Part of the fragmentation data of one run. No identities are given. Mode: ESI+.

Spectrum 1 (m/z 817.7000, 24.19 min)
{"mz_values": [184.0114, 185.0018, 186.0067, 799.6663],
 "intensity_values": [100, 26, 9, 30]}

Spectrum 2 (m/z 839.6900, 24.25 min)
{"mz_values": [146.9817, 654.6146, 655.6189, 656.6219, 779.6111, 780.6140, 839.6887],
 "intensity_values": [5, 6, 20, 65, 18, 100, 24]}

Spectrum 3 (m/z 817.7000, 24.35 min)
{"mz_values": [184.0279, 185.0147, 186.0294, 799.0519, 799.6963],
 "intensity_values": [100, 22, 9, 2, 28]}

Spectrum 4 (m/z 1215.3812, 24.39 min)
{"mz_values": [279.2963, 283.0017, 433.2033, 485.7026, 501.2203, 586.5687, 602.1302, 620.7407, 630.6202, 676.5951, 689.4755, 708.4726, 823.7759, 836.2140, 837.7068, 864.6921, 870.5518, 881.6582, 892.7401, 894.8911, 897.7325, 911.9329, 923.8919, 940.0546, 981.8906, 1068.6412, 1103.5110, 1104.8500, 1120.2583, 1130.4945, 1142.8942, 1155.3915, 1166.8933, 1179.7837, 1197.0778, 1197.8408],
 "intensity_values": [29, 34, 17, 26, 34, 22, 39, 14, 31, 42, 23, 22, 24, 21, 55, 19, 20, 20, 19, 25, 46, 17, 30, 30, 19, 47, 21, 26, 15, 42, 14, 67, 39, 24, 100, 100]}

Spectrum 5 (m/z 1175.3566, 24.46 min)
{"mz_values": [311.0826, 904.1810, 905.2716, 1125.2229, 1126.5763, 1127.2372, 1145.7393, 1157.5657],
 "intensity_values": [2, 2, 3, 3, 37, 100, 2, 3]}

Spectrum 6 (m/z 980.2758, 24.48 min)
{"mz_values": [147.0655, 149.0447, 167.0554, 207.0323, 209.0118, 221.0842, 225.0427, 239.0950, 265.0183, 266.9987, 281.0510, 285.0096, 295.1035, 299.0615, 324.9856, 326.9649, 341.0175, 344.9764, 355.0697, 359.0284, 400.9841, 415.0367, 418.9948, 429.0881, 460.9510, 475.0030, 503.1135],
 "intensity_values": [21, 62, 7, 20, 4, 81, 48, 23, 2, 17, 100, 26, 6, 60, 4, 10, 91, 16, 80, 57, 19, 42, 4, 22, 3, 7, 2]}

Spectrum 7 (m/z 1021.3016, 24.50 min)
{"mz_values": [331.2004, 348.3294, 552.2623, 645.3625, 672.8394, 697.0565, 702.5159, 704.6049, 740.5699, 756.5996, 850.8768, 852.7366, 875.7743, 921.8403, 922.7817, 937.0368, 948.0053, 965.0336, 975.9624, 978.9098, 984.4056, 990.6174, 1004.0172, 1004.9792, 1005.9348],
 "intensity_values": [9, 19, 25, 12, 23, 16, 23, 25, 20, 14, 28, 21, 12, 30, 63, 5, 13, 47, 77, 52, 11, 27, 100, 93, 10]}

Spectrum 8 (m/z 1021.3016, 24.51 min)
{"mz_values": [223.0839, 232.2063, 515.5449, 531.4376, 535.2573, 541.5797, 574.4205, 575.5718, 615.4435, 616.5214, 658.7702, 673.6884, 712.6750, 735.1905, 735.9354, 747.7319, 795.5455, 799.5324, 815.2554, 833.4933, 838.6095, 839.7590, 859.5325, 861.8345, 874.6696, 922.5318, 936.5242, 959.9054, 961.3567, 962.7019, 965.9500, 974.7759, 996.4102, 1002.5327, 1003.8444, 1005.2110],
 "intensity_values": [5, 16, 3, 29, 11, 18, 8, 55, 8, 17, 13, 22, 10, 11, 11, 22, 12, 27, 14, 5, 7, 5, 4, 3, 35, 6, 58, 28, 25, 40, 16, 22, 48, 9, 100, 4]}

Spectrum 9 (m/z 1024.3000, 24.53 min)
{"mz_values": [285.2647, 746.6147, 778.6842, 884.6647, 967.7852, 1005.9802, 1006.9225],
 "intensity_values": [45, 52, 47, 29, 27, 100, 90]}

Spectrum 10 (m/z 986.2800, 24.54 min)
{"mz_values": [266.8972, 268.9534, 280.9592, 281.9650, 282.9516, 283.9622, 284.9145, 298.9507, 300.0042, 301.0244, 340.8729, 342.0152, 342.9258, 343.9502, 344.9291, 354.9566, 356.0802, 357.0414, 358.0196, 358.9717, 359.9867, 428.9833, 429.9968, 430.9518, 431.9792, 432.9808, 433.9715, 435.0416, 503.0879, 503.9803, 505.0251, 506.0161, 506.9941, 507.9754, 509.0406, 968.9835],
 "intensity_values": [16, 15, 58, 41, 88, 42, 33, 13, 11, 21, 12, 18, 32, 21, 22, 23, 28, 54, 34, 31, 12, 24, 41, 100, 86, 89, 25, 12, 13, 23, 68, 62, 75, 33, 20, 31]}

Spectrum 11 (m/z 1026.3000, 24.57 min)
{"mz_values": [251.0365, 382.1909, 430.0999, 457.3126, 531.1801, 584.3817, 599.0105, 688.4030, 720.6101, 722.4728, 731.5450, 774.5772, 797.6337, 810.4747, 813.7722, 838.7274, 851.6962, 853.0608, 853.9579, 870.8326, 875.5793, 878.9514, 890.9188, 910.7441, 915.2188, 929.1293, 938.2056, 963.8887, 965.7269, 967.4763, 972.3134, 979.8777, 990.0591, 998.1552, 1007.9233, 1008.8135],
 "intensity_values": [6, 31, 11, 9, 5, 6, 13, 9, 15, 6, 13, 10, 12, 11, 21, 35, 9, 14, 17, 12, 35, 35, 20, 40, 16, 5, 19, 31, 73, 81, 15, 31, 17, 32, 100, 22]}

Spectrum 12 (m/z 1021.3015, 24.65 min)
{"mz_values": [321.3664, 371.2499, 428.5086, 458.1356, 536.5896, 575.1799, 594.2607, 601.6157, 608.4755, 611.4716, 634.3948, 699.6439, 729.2833, 743.2612, 785.0036, 813.5123, 846.5974, 852.5904, 853.7726, 878.6823, 884.7886, 889.3683, 891.5825, 902.5568, 936.6515, 945.5050, 949.6237, 961.6306, 975.7435, 977.7288, 982.6797, 989.6027, 1002.7093, 1004.0195],
 "intensity_values": [5, 29, 7, 4, 12, 9, 5, 18, 11, 4, 17, 11, 7, 9, 6, 21, 24, 8, 8, 22, 21, 9, 4, 10, 100, 12, 14, 28, 15, 4, 5, 5, 32, 15]}

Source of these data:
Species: Homo sapiens
Instrument: LTQ Velos ETD
Preparation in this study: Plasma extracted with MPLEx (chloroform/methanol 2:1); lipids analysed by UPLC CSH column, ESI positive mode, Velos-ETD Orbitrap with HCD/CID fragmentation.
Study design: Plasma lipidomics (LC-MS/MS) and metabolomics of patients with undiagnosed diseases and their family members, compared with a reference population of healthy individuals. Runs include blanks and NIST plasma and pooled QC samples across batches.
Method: LC-MS/MS lipidomics, positive mode
Clinical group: undiagnosed disease network participant (proband or relative)
Material: blood plasma
Data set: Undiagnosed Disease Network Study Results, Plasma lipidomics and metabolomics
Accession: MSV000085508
